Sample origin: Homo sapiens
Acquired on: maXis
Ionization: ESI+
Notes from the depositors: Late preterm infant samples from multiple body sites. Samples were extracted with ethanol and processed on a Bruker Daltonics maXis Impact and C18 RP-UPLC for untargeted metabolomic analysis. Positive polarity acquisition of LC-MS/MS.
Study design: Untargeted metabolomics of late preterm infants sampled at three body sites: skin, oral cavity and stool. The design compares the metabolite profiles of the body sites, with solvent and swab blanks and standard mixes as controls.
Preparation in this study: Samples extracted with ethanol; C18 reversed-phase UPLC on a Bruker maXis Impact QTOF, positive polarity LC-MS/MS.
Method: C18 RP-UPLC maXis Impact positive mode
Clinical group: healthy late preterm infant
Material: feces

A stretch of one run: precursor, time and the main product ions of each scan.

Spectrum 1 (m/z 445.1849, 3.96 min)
123.043:23%;151.039:53%;153.054:18%;233.077:100%;237.109:28%;247.132:40%;259.085:15%;275.127:35%;277.096:17%;303.085:24%

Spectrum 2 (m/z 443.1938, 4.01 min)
233.077:63%;241.076:20%;247.129:11%;259.083:87%;260.089:14%;261.098:10%;275.055:11%;277.094:100%;441.245:29%;443.198:10%

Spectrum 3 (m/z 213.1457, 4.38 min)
77.041:5%;95.051:11%;105.034:100%;106.037:13%;149.060:42%

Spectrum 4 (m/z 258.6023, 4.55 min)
105.033:100%;106.037:9%;160.989:6%;163.074:30%;164.077:5%;179.001:12%;197.011:23%;215.021:32%

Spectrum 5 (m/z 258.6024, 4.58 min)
105.034:100%;106.037:9%;160.991:6%;163.076:36%;164.079:6%;179.000:14%;197.011:19%;215.021:29%

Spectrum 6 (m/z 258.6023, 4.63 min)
95.049:6%;105.034:100%;106.037:12%;160.991:15%;163.075:37%;179.001:32%;197.011:62%;198.014:5%;215.021:87%;216.025:7%

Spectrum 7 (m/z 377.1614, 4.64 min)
105.034:28%;179.001:27%;191.058:12%;197.011:52%;197.082:25%;215.022:83%;258.101:100%;277.074:13%;295.085:49%;313.094:32%

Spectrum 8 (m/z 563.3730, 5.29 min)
227.129:2%;261.108:1%;337.200:1%;351.208:1%;353.101:1%;447.279:1%;560.328:1%;561.263:1%;561.340:7%;563.374:100%

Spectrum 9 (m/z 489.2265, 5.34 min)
93.069:5%;105.070:100%;106.074:9%;119.049:13%;121.064:7%;227.129:6%;249.111:9%;487.268:5%

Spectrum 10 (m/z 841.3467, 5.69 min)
221.133:3%;279.174:5%;339.198:6%;661.285:6%;721.300:13%;722.310:5%;781.323:39%;782.328:13%;783.326:5%;841.344:100%

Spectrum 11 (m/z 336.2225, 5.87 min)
81.072:15%;149.060:41%;150.066:15%;197.017:15%;215.022:17%;217.074:15%;229.075:16%;247.085:27%;294.246:43%;336.221:100%

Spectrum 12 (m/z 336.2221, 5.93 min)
105.036:38%;107.087:22%;149.059:47%;150.064:29%;197.013:23%;215.021:36%;215.063:26%;294.241:52%;334.210:39%;336.224:100%

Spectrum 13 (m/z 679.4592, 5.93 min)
335.217:9%;337.104:20%;365.135:48%;365.195:5%;365.230:7%;366.139:14%;367.153:4%;367.210:10%;677.440:5%;679.461:100%

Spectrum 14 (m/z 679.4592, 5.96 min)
335.219:16%;337.103:21%;365.135:52%;365.194:10%;365.231:10%;366.139:12%;367.156:5%;367.209:25%;677.440:5%;679.460:100%

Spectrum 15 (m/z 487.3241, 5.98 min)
105.033:5%;149.059:10%;215.023:2%;247.085:1%;263.098:1%;334.096:15%;371.081:2%;445.276:5%;475.105:4%;487.324:100%

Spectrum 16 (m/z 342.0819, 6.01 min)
105.034:100%;106.037:8%;149.059:59%;150.984:16%;163.074:13%;168.994:8%;195.009:8%;212.984:14%;239.000:19%;283.024:20%

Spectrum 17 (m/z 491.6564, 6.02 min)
105.034:39%;149.059:62%;215.022:10%;285.064:9%;334.096:100%;335.099:13%;371.080:13%;389.090:9%;475.106:29%;476.109:8%

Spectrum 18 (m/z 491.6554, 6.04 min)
105.034:39%;149.059:62%;215.022:10%;285.064:9%;334.096:100%;335.099:12%;371.080:12%;389.090:9%;475.106:29%;476.110:8%

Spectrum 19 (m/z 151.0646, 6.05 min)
77.040:24%;95.050:31%;105.035:100%;106.038:15%;149.059:18%

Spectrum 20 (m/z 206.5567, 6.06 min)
77.040:12%;95.051:22%;105.034:100%;106.037:6%;117.002:10%;160.990:16%;168.996:7%;179.001:55%;197.012:71%;198.015:7%

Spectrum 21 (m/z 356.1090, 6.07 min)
105.034:38%;119.049:25%;149.060:100%;197.011:7%;215.022:9%;311.080:5%

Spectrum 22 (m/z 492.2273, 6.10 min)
105.034:43%;149.059:67%;215.022:11%;285.063:10%;334.096:100%;335.100:11%;371.080:10%;389.090:11%;475.106:24%;476.109:8%

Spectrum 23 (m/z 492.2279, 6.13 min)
105.033:38%;149.059:62%;215.022:11%;285.063:9%;334.096:100%;335.099:9%;371.081:13%;389.089:8%;475.107:30%;476.109:8%

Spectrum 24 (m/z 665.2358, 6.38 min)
337.104:72%;338.108:16%;351.120:100%;352.121:19%;371.209:4%

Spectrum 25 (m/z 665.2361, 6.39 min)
337.104:78%;338.108:14%;339.113:5%;351.120:100%;352.123:22%;371.210:5%;663.425:11%

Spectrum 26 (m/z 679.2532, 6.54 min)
337.105:58%;338.108:10%;365.136:100%;366.139:21%;677.397:5%

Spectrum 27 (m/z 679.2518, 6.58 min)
335.190:8%;337.104:100%;338.108:20%;353.201:8%;365.136:64%;366.139:15%;659.325:5%;677.334:5%

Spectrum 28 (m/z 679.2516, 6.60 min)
335.189:6%;337.104:100%;338.107:18%;353.199:5%;365.135:63%;366.139:14%

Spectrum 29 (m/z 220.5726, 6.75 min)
77.040:10%;95.049:15%;105.034:81%;150.985:16%;160.990:16%;168.993:12%;179.001:34%;197.011:73%;198.014:9%;215.022:100%

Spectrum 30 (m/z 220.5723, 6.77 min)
77.039:18%;95.048:13%;105.033:81%;150.983:10%;160.991:14%;179.001:37%;197.010:65%;198.015:9%;215.022:100%;216.026:12%

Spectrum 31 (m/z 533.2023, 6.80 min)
105.034:79%;163.075:100%;215.023:12%;301.110:28%;362.127:75%;381.101:13%;399.112:52%;503.138:83%;504.141:25%;521.147:33%

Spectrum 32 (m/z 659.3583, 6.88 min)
133.086:4%;317.209:5%;365.137:100%;366.141:18%

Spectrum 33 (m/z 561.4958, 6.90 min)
89.061:8%;95.087:9%;133.088:9%;293.251:7%;307.267:10%;321.283:8%;419.395:8%;449.368:7%;543.485:14%;561.496:100%

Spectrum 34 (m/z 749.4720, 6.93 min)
89.062:8%;133.088:15%;144.080:5%;166.094:4%;177.115:8%;247.211:8%;291.237:7%;746.458:7%;746.964:5%;749.466:100%

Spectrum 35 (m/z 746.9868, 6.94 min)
89.062:50%;121.067:18%;133.088:100%;144.080:29%;166.094:23%;177.115:50%;247.211:56%;291.238:48%;407.214:19%;451.240:24%

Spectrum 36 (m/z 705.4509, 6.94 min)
89.062:17%;121.067:10%;133.089:35%;177.116:17%;247.210:21%;291.238:14%;365.144:100%;366.146:21%;702.428:19%;702.932:15%

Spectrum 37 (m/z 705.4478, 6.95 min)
89.062:6%;133.089:11%;177.116:5%;247.212:7%;291.239:5%;365.145:26%;366.148:4%;702.433:8%;702.935:6%;705.441:100%

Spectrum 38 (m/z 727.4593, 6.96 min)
89.062:7%;121.068:4%;133.089:12%;144.081:4%;177.117:6%;247.212:7%;291.239:6%;724.447:8%;724.949:6%;727.455:100%

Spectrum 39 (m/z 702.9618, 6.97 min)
89.063:50%;121.067:29%;133.089:100%;165.095:23%;166.094:25%;177.116:48%;247.211:64%;291.239:51%;365.146:99%;451.242:23%

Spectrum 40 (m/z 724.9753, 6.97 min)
89.063:58%;121.067:22%;133.089:100%;144.081:32%;166.094:29%;177.116:56%;247.212:71%;291.239:52%;407.214:27%;451.240:27%

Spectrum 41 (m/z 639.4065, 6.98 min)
89.063:6%;121.068:5%;133.089:11%;177.117:5%;247.212:7%;291.239:4%;636.391:11%;636.894:7%;637.394:4%;639.401:100%

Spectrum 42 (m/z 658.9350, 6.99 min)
89.063:54%;121.068:34%;133.089:100%;144.081:32%;147.085:22%;166.094:21%;177.116:57%;247.211:66%;291.240:41%;365.146:39%

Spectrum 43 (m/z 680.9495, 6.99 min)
89.063:24%;121.067:12%;133.089:40%;144.081:13%;177.116:21%;247.211:25%;291.238:18%;337.113:41%;365.146:100%;366.149:23%

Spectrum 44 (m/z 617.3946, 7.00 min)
89.063:5%;133.089:8%;247.212:6%;478.001:5%;540.020:15%;558.029:5%;614.378:12%;614.878:8%;615.382:4%;617.387:100%

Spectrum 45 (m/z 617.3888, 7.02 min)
89.063:6%;133.089:8%;247.211:6%;319.232:30%;478.000:7%;540.019:19%;558.029:7%;614.376:12%;614.878:8%;617.386:100%

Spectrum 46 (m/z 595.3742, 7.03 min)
89.063:5%;121.067:5%;133.089:8%;177.116:4%;247.211:5%;451.240:3%;592.362:12%;592.865:8%;593.365:4%;595.372:100%

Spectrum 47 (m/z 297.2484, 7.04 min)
79.057:9%;81.072:30%;93.073:11%;95.088:40%;107.088:11%;109.103:24%;135.120:17%;155.146:25%;169.125:100%;170.129:12%

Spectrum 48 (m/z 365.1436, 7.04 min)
89.061:11%;105.037:4%;149.061:3%;243.105:3%;365.143:100%

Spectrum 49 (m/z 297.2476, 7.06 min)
81.073:26%;95.088:40%;109.104:23%;135.119:12%;155.146:10%;169.125:35%;169.162:35%;183.141:100%;184.144:11%;251.242:15%

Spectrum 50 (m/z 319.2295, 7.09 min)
149.063:10%;150.063:4%;153.128:5%;161.065:5%;273.103:5%;317.213:6%;317.702:4%;319.230:100%

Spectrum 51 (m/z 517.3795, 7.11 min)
89.062:2%;133.088:1%;177.115:1%;515.322:2%;515.374:1%;517.381:100%

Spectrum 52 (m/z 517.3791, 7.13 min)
89.061:2%;121.066:1%;133.089:3%;135.085:1%;144.079:1%;177.116:1%;275.116:1%;515.330:2%;515.374:1%;517.380:100%

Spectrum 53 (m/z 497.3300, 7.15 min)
85.104:2%;89.062:5%;133.088:9%;144.078:2%;177.115:3%;241.221:8%;494.319:16%;494.823:14%;495.326:8%;497.329:100%

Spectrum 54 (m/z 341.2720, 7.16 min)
105.036:92%;163.079:100%;164.081:10%;339.238:5%;341.273:94%

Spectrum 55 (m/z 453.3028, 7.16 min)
89.062:13%;133.088:14%;177.116:5%;241.220:12%;251.084:4%;277.099:4%;450.294:37%;450.794:31%;451.299:10%;453.302:100%

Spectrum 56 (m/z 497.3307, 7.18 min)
89.062:8%;133.088:8%;144.080:2%;177.115:4%;221.142:2%;241.220:6%;494.320:21%;494.822:12%;495.328:4%;497.329:100%

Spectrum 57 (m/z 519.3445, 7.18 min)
89.062:7%;133.088:8%;177.116:4%;516.333:14%;516.836:10%;517.381:83%;519.344:100%

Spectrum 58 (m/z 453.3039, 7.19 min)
85.104:4%;89.062:11%;133.088:10%;177.114:4%;241.221:6%;277.104:4%;450.293:40%;450.795:35%;451.298:11%;453.302:100%

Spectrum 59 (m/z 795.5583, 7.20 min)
133.088:1%;792.609:1%;793.544:3%;795.559:100%

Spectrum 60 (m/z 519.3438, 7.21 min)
89.062:5%;133.088:7%;144.079:2%;177.116:4%;516.336:12%;516.834:10%;517.380:44%;519.342:100%

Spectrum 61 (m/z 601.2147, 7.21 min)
89.062:3%;133.088:6%;177.114:2%;233.082:16%;261.115:2%;381.102:17%;382.105:3%;479.175:12%;480.182:3%;601.215:100%

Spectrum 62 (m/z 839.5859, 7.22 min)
89.062:1%;133.089:1%;177.115:1%;835.630:1%;836.637:1%;837.566:1%;839.586:100%

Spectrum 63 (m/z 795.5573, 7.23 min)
133.088:1%;793.541:1%;795.557:100%

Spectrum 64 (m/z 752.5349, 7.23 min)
749.513:3%;750.521:2%;752.534:100%

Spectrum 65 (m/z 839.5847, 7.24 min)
89.061:1%;133.088:1%;177.114:1%;836.636:1%;837.566:1%;839.584:100%

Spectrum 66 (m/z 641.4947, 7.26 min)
85.103:19%;87.046:6%;89.062:59%;99.119:10%;133.088:100%;134.092:10%;177.115:53%;178.117:8%;221.142:10%;639.415:21%

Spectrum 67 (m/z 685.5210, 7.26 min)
85.104:10%;87.045:7%;89.062:56%;99.119:6%;133.088:100%;134.092:7%;177.115:48%;221.141:8%;315.296:6%;683.443:10%

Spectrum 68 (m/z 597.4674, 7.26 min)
85.104:15%;89.062:59%;113.134:7%;133.088:100%;177.115:44%;221.140:7%;233.082:7%;381.100:10%;415.259:9%;595.392:24%

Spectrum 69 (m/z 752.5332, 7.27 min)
749.514:1%;752.535:100%

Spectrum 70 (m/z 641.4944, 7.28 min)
71.088:5%;85.103:13%;89.062:65%;117.093:7%;127.152:5%;133.088:100%;134.092:6%;177.114:41%;221.141:9%;639.420:10%

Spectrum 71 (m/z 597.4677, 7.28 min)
71.088:8%;85.103:15%;89.062:65%;127.152:6%;133.088:100%;134.091:7%;177.115:41%;221.142:9%;362.239:6%;595.389:14%

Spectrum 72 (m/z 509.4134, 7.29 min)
71.089:9%;85.103:16%;89.062:69%;117.093:8%;133.088:100%;134.090:6%;177.115:29%;283.179:9%;327.206:11%;507.338:26%

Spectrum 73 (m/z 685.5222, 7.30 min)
71.089:6%;85.104:12%;89.062:56%;113.134:7%;117.093:8%;131.073:6%;133.088:100%;134.090:5%;177.115:48%;221.140:9%

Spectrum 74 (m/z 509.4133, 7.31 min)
71.088:16%;85.104:17%;89.062:100%;133.088:97%;177.115:44%;221.142:7%;289.166:6%;327.204:8%;333.195:9%;507.334:20%

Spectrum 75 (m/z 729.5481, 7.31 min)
85.104:12%;89.062:40%;117.093:9%;127.150:6%;131.072:8%;133.088:100%;134.092:7%;177.115:45%;183.214:10%;221.142:11%

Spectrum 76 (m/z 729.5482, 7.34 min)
85.104:12%;89.062:55%;113.135:8%;117.092:8%;127.151:10%;133.088:100%;134.090:7%;177.115:51%;183.213:13%;221.142:12%

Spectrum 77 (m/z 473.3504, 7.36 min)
73.030:1%;89.062:2%;117.094:1%;133.089:3%;177.114:1%;251.084:1%;277.099:1%;450.295:1%;471.342:1%;473.353:100%

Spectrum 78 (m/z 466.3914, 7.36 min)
71.089:16%;85.103:23%;89.062:100%;90.066:8%;133.088:96%;177.115:41%;239.151:10%;283.180:16%;289.166:7%;333.195:9%

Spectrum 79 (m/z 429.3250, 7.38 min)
89.062:3%;102.070:1%;133.087:2%;177.114:1%;207.059:1%;233.071:1%;251.083:2%;277.101:2%;406.265:2%;429.326:100%

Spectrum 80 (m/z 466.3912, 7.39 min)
71.088:15%;85.104:27%;89.062:100%;133.088:89%;134.093:10%;177.115:30%;239.152:6%;283.179:14%;289.164:10%;333.195:9%

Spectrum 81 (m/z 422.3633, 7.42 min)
71.088:26%;85.104:50%;89.062:100%;133.088:97%;151.098:12%;177.114:20%;180.994:16%;195.126:12%;239.152:25%;274.184:33%

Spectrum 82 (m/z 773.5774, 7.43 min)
85.103:11%;89.062:55%;117.093:11%;127.150:8%;131.073:8%;133.088:100%;177.115:56%;183.214:21%;221.142:12%;271.267:8%

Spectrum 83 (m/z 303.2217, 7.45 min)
71.016:27%;89.026:100%;99.010:7%;145.087:13%;205.017:4%

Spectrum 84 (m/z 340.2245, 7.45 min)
105.036:22%;161.067:14%;163.078:20%;207.057:20%;233.073:18%;251.083:28%;277.100:20%;298.280:15%;318.211:13%;340.225:100%

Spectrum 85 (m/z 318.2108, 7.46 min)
105.035:13%;149.061:31%;150.065:21%;181.041:17%;183.081:14%;207.057:41%;233.074:23%;251.085:34%;277.100:26%;318.212:100%

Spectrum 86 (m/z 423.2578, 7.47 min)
134.986:11%;152.997:44%;162.982:34%;180.992:100%;181.996:4%;199.003:15%;237.056:4%

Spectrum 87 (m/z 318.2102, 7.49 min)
149.063:41%;150.064:19%;161.068:20%;163.031:19%;207.057:37%;233.073:23%;251.085:54%;277.098:32%;296.199:19%;318.211:100%

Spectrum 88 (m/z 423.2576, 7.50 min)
134.986:13%;152.997:48%;162.982:37%;180.992:100%;181.995:4%;199.003:16%;237.056:4%

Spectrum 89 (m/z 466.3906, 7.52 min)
71.088:16%;85.104:23%;89.062:95%;133.088:100%;134.092:6%;177.114:32%;180.993:26%;195.125:7%;252.170:11%;283.181:14%

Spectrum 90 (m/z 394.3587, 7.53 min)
71.088:14%;85.103:34%;89.062:100%;133.088:97%;151.099:29%;163.028:11%;177.115:18%;195.125:78%;230.163:9%;377.337:16%

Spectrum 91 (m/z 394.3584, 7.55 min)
71.089:23%;85.103:31%;89.061:100%;133.088:88%;151.098:39%;159.118:11%;177.114:19%;195.125:76%;230.159:19%;377.335:19%

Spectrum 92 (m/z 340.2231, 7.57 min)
105.035:34%;161.067:14%;163.077:47%;207.057:30%;233.070:21%;251.084:30%;277.101:35%;318.211:18%;321.123:15%;340.225:100%

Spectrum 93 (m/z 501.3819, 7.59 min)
275.113:1%;443.338:3%;444.346:1%;459.305:1%;485.339:1%;499.368:3%;501.381:100%

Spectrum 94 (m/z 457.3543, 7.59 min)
189.166:2%;207.177:5%;229.161:6%;233.157:3%;247.173:2%;399.312:2%;437.344:3%;438.350:2%;455.354:6%;457.355:100%

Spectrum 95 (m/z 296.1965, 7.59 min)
161.068:26%;163.030:18%;183.081:31%;205.094:30%;207.056:42%;233.072:42%;251.083:65%;274.183:19%;277.098:43%;296.197:100%

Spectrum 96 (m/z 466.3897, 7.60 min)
71.088:10%;85.104:12%;89.062:100%;133.088:67%;134.091:4%;177.114:26%;180.991:5%;195.126:7%;239.154:5%;283.180:7%

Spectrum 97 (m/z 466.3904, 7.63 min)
71.088:11%;85.104:28%;89.061:100%;90.065:10%;107.072:6%;133.088:80%;151.098:6%;177.115:29%;239.151:7%;283.180:16%

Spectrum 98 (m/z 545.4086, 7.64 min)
487.376:1%;503.330:1%;543.391:3%;545.410:100%

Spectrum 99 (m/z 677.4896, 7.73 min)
337.109:15%;338.112:2%;365.141:27%;366.142:4%;675.451:2%;677.490:100%

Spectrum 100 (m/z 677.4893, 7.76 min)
337.109:12%;338.109:2%;365.140:22%;366.144:4%;675.398:1%;675.451:1%;677.490:100%

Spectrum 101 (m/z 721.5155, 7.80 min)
184.077:1%;337.107:1%;718.473:1%;719.427:1%;719.498:1%;721.515:100%

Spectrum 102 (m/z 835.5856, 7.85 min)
133.088:1%;157.125:1%;184.076:1%;365.143:1%;833.568:1%;835.586:100%

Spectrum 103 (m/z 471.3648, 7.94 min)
95.088:2%;109.103:2%;121.104:2%;189.115:2%;425.353:2%;437.345:2%;453.337:3%;454.348:2%;469.341:3%;471.369:100%

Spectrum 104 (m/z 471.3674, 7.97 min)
121.102:3%;135.118:4%;189.113:3%;437.347:12%;438.351:3%;453.341:3%;454.342:3%;455.351:5%;456.355:3%;471.370:100%

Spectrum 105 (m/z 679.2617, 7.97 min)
337.109:44%;338.110:11%;365.139:100%;366.144:21%;367.146:4%;677.489:51%

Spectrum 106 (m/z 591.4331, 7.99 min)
411.367:100%;412.370:32%;413.374:4%;429.377:4%;589.436:62%;591.440:5%

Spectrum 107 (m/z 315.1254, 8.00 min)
105.035:36%;149.061:100%;150.065:11%

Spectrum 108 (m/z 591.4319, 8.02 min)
411.366:100%;412.369:34%;413.373:4%;429.376:5%;589.435:98%;591.439:9%

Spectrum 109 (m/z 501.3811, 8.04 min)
101.064:1%;156.078:1%;165.093:2%;315.181:2%;337.170:1%;455.358:1%;499.314:2%;499.359:4%;501.381:100%

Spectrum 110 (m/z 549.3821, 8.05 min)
337.108:6%;494.007:1%;545.416:1%;546.409:20%;546.496:2%;547.366:7%;547.412:7%;549.383:100%

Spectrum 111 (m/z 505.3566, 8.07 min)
156.077:1%;501.378:2%;502.385:33%;503.387:14%;505.354:100%

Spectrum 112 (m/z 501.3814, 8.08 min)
95.087:1%;121.065:1%;315.187:1%;337.163:1%;377.203:1%;442.216:1%;498.277:1%;499.347:2%;501.381:100%

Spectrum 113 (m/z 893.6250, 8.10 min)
99.083:1%;115.077:1%;157.125:1%;158.126:1%;891.592:1%;893.627:100%

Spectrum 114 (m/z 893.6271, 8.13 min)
99.082:1%;133.087:1%;157.124:1%;158.128:1%;890.598:1%;891.591:1%;893.627:100%

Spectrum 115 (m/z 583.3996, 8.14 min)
89.062:2%;117.091:2%;133.087:2%;175.136:2%;227.131:2%;267.156:2%;447.298:2%;580.390:4%;581.390:2%;583.400:100%

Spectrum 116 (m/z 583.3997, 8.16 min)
109.103:1%;117.092:4%;133.087:2%;175.130:1%;267.156:3%;558.020:2%;580.372:1%;581.351:1%;581.400:2%;583.401:100%

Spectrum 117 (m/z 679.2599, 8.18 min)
337.109:48%;338.110:10%;365.140:100%;366.143:26%;677.480:9%

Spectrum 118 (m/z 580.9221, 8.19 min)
117.092:16%;180.993:40%;235.002:25%;244.985:13%;262.999:100%;264.004:11%;319.063:22%;337.110:15%;483.375:11%;579.389:10%
